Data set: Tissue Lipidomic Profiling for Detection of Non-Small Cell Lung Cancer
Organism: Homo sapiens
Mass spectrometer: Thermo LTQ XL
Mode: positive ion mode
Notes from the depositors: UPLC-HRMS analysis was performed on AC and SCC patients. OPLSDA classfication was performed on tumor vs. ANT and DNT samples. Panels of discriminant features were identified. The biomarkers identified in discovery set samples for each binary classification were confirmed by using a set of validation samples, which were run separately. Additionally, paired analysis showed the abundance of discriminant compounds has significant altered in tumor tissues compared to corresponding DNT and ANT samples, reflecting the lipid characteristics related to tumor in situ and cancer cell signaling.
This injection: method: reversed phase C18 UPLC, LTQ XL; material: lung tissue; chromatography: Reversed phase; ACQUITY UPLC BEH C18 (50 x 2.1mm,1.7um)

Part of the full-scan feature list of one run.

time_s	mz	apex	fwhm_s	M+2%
606	706.577	3.8e4	15	-
606	810.686	2.3e4	17	-
606	811.664	1.9e4	10	-
606	810.484	1.6e4	5	-
606	811.674	1.3e4	22	-
606	315.296	1.1e4	11	-
606	760.293	9.6e3	12	-
606	734.470	9.0e3	8	-
607	832.582	1.9e4	10	-
607	429.149	1.9e4	11	-
607	787.706	1.1e4	6	-
607	760.666	3.1e4	7	-
607	811.651	2.6e4	6	-
607	776.547	2.5e4	12	-
607	784.614	1.6e4	14	-
607	810.690	1.5e4	5	-
607	199.077	1.0e4	11	-
608	933.627	5.7e4	16	-
608	734.676	7.8e3	4	-
609	787.533	1.6e4	10	-
610	787.583	6.8e4	8	-
610	746.572	3.1e4	15	-
610	762.630	1.0e4	5	-
610	833.586	9.6e3	11	-
611	787.631	6.9e4	11	-
611	761.566	5.1e4	4	-
611	732.593	3.0e4	12	-
611	735.550	2.5e4	4	-
611	934.630	2.0e4	16	-
611	812.576	1.9e4	15	-
611	702.546	1.7e4	11	-
611	784.589	1.7e4	16	-
611	872.654	1.6e4	11	-
611	834.600	1.1e4	15	-
611	720.556	1.0e4	10	-
611	783.582	1.0e4	12	-
611	537.535	9.7e3	10	-
611	1488.139	8.6e3	13	-
611	762.555	8.0e3	4	-
612	862.633	9.0e4	13	16
612	812.651	3.0e4	13	-
612	783.574	2.1e4	24	-
612	756.594	1.7e4	9	-
612	808.623	1.6e4	16	-
612	728.564	1.1e4	7	-
612	1460.107	8.5e3	8	-
612	197.143	7.3e3	6	-
613	818.606	6.0e4	13	-
613	812.592	2.5e4	13	-
613	777.565	1.7e4	8	-
613	786.369	1.1e4	8	-
614	760.536	2.2e4	5	-
614	820.584	1.9e4	12	-
614	786.719	1.9e4	12	-
614	788.552	1.6e4	14	-
614	795.628	1.6e4	10	-
614	798.564	8.3e3	13	-
615	906.608	1.8e4	13	-
615	822.639	1.7e4	18	-
615	812.672	1.7e4	11	-
615	812.560	1.4e4	12	-
615	812.542	1.3e4	16	-
615	812.703	8.2e3	6	-
616	102.128	3.7e4	7	-
616	734.544	2.0e4	5	-
616	776.563	3.1e4	11	-
616	658.542	3.0e4	17	-
616	821.587	1.4e4	22	-
616	787.767	1.3e4	6	-
616	617.960	1.1e4	7	-
616	797.609	9.9e3	5	-
616	203.157	9.8e3	15	-
616	900.598	8.5e3	5	-
616	748.553	7.9e3	5	-
617	1235.798	9.4e3	6	-
617	772.589	9.1e3	13	-
618	660.558	2.5e4	18	-
618	786.894	1.3e4	7	-
618	786.873	1.2e4	5	-
619	786.837	1.2e4	11	-
619	813.593	1.0e4	10	-
619	315.287	7.6e3	6	-
620	788.720	1.4e4	15	-
620	1215.382	1.2e4	8	-
620	791.613	1.2e4	21	-
620	788.780	9.5e3	9	-
620	758.609	9.5e3	10	-
621	174.915	5.0e4	3	-
621	786.475	3.6e4	21	-
621	787.695	3.4e4	17	-
621	786.350	2.4e4	21	-
621	788.536	1.9e4	19	-
621	902.571	1.6e4	25	-
621	798.596	1.5e4	19	-
621	866.592	1.2e4	27	-
621	659.546	1.2e4	18	-
621	787.326	1.0e4	11	-
621	788.955	9.9e3	9	-
621	789.052	8.3e3	7	-
621	761.570	7.4e3	4	-
622	197.214	5.2e4	6	-
622	787.683	4.0e4	12	-
622	786.340	2.5e4	21	-
622	786.360	2.4e4	13	-
622	790.626	2.1e4	6	-
622	786.309	2.1e4	18	-
622	787.881	1.9e4	19	-
622	786.888	1.8e4	15	-
622	785.607	1.7e4	21	-
622	786.254	1.7e4	24	-
622	786.227	1.4e4	9	-
622	787.038	1.2e4	9	-
623	787.561	7.1e4	19	-
623	788.635	3.4e4	25	-
623	786.285	2.3e4	13	-
623	786.265	2.2e4	16	-
623	786.183	1.3e4	18	-
623	787.937	1.0e4	8	-
623	789.589	9.8e3	11	-
623	793.050	8.2e3	21	-
624	786.455	4.2e4	10	-
624	786.373	2.3e4	13	-
624	787.846	1.2e4	14	-
624	786.072	1.2e4	6	-
624	788.075	8.8e3	7	-
625	174.915	7.7e4	11	-
625	196.779	2.7e4	19	-
625	786.195	1.5e4	18	-
625	822.086	1.4e4	6	-
625	789.312	9.7e3	8	-
625	752.562	8.1e4	19	-
625	786.394	3.4e4	9	-
625	786.325	3.1e4	11	-
625	199.087	3.0e4	22	-
625	787.816	2.3e4	9	-
625	797.591	2.3e4	12	-
625	789.172	2.3e4	16	-
625	788.562	2.3e4	11	-
625	787.762	2.2e4	9	-
625	786.853	2.2e4	13	-
625	786.908	1.8e4	19	-
625	787.866	1.8e4	6	-
625	786.064	1.7e4	8	-
625	788.860	1.7e4	9	-
625	710.574	1.5e4	19	-
625	786.985	1.5e4	19	-
625	1214.885	1.4e4	13	-
625	786.152	1.3e4	18	-
625	786.129	1.3e4	15	-
625	1190.891	1.2e4	19	-
625	789.194	1.2e4	5	-
625	786.094	1.2e4	9	-
625	786.144	1.2e4	19	-
625	789.553	1.1e4	9	-
625	782.612	1.1e4	4	-
625	874.576	9.8e3	15	-
626	196.654	6.7e4	22	-
626	787.535	5.5e4	21	-
626	786.933	2.4e4	21	-
626	786.244	1.5e4	13	-
626	786.294	1.4e4	10	-
626	786.911	1.4e4	14	-
626	786.950	1.4e4	18	-
626	788.060	1.0e4	11	-
626	685.563	9.8e3	14	-
627	808.583	8.7e4	23	-
627	788.579	3.5e4	19	-
627	786.843	2.9e4	21	-
627	273.506	2.9e4	7	-
627	786.332	2.2e4	10	-
627	786.998	2.0e4	7	-
627	1209.786	1.8e4	9	-
627	786.211	1.7e4	20	-
627	786.235	1.5e4	7	-
627	787.992	1.4e4	10	-
627	786.024	1.3e4	16	-
627	1229.716	1.3e4	5	-
627	789.496	1.2e4	12	-
627	786.115	1.1e4	14	-
627	789.064	1.1e4	9	-
627	757.560	1.0e4	8	-
627	199.098	9.1e3	7	-
627	780.239	9.1e3	16	-
627	190.731	8.1e3	20	-
628	786.735	4.9e4	12	33
628	199.091	3.1e4	5	-
628	196.904	2.9e4	23	-
628	787.736	2.6e4	19	-
628	788.569	2.6e4	15	-
628	787.754	2.1e4	15	-
628	787.925	1.8e4	12	-
628	965.576	1.8e4	7	-
628	786.176	1.6e4	8	-
628	786.968	1.5e4	16	-
628	786.202	1.3e4	13	-
628	788.893	1.1e4	13	-
628	787.027	1.1e4	17	-
629	786.484	5.7e4	13	-
629	1478.121	5.2e4	11	33
629	787.771	2.0e4	12	-
